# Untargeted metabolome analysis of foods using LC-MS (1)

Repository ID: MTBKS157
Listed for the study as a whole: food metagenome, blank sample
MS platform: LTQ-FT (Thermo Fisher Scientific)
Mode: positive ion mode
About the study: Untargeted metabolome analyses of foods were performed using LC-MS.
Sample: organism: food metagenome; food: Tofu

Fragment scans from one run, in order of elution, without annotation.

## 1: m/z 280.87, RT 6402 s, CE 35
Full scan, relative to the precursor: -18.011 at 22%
262.912, 999
265.154, 562
271.836, 52

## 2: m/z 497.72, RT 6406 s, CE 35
484.173, 999
363.999, 496
475.163, 452
460.516, 411
459.399, 268
490.431, 212
480.265, 176
453.755, 118
451.224, 103
423.829, 93

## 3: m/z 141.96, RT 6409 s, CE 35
97.908, 999
113.895, 45

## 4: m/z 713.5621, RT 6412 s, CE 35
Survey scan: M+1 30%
675.856, 999
623.748, 904
640.035, 679
698.703, 424
624.838, 360
192.006, 237
677.148, 100
538.756, 73

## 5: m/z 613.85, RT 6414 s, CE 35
523.760, 999
577.034, 939
524.855, 832
609.062, 661
606.610, 475
542.425, 367
568.451, 342
585.356, 280
576.133, 164
569.379, 117

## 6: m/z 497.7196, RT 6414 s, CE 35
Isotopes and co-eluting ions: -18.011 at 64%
483.053, 999
460.810, 558
426.127, 382
457.217, 369
406.806, 315
454.115, 280
410.067, 222
470.487, 213
480.100, 200
408.114, 199

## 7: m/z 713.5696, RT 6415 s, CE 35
639.599, 999
623.774, 858
690.185, 279
596.933, 198
678.418, 140
670.809, 126
622.396, 111
677.249, 111
668.790, 46
621.530, 43

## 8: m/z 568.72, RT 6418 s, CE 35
494.848, 999
531.266, 557
478.802, 444
545.347, 258
374.141, 121

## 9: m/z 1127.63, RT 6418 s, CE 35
1032.247, 999
1076.424, 879

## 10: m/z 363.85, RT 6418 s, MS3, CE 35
319.809, 999
318.892, 653
273.921, 40
291.969, 40

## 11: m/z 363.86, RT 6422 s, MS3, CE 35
318.867, 999
319.858, 709
273.832, 69
291.734, 58
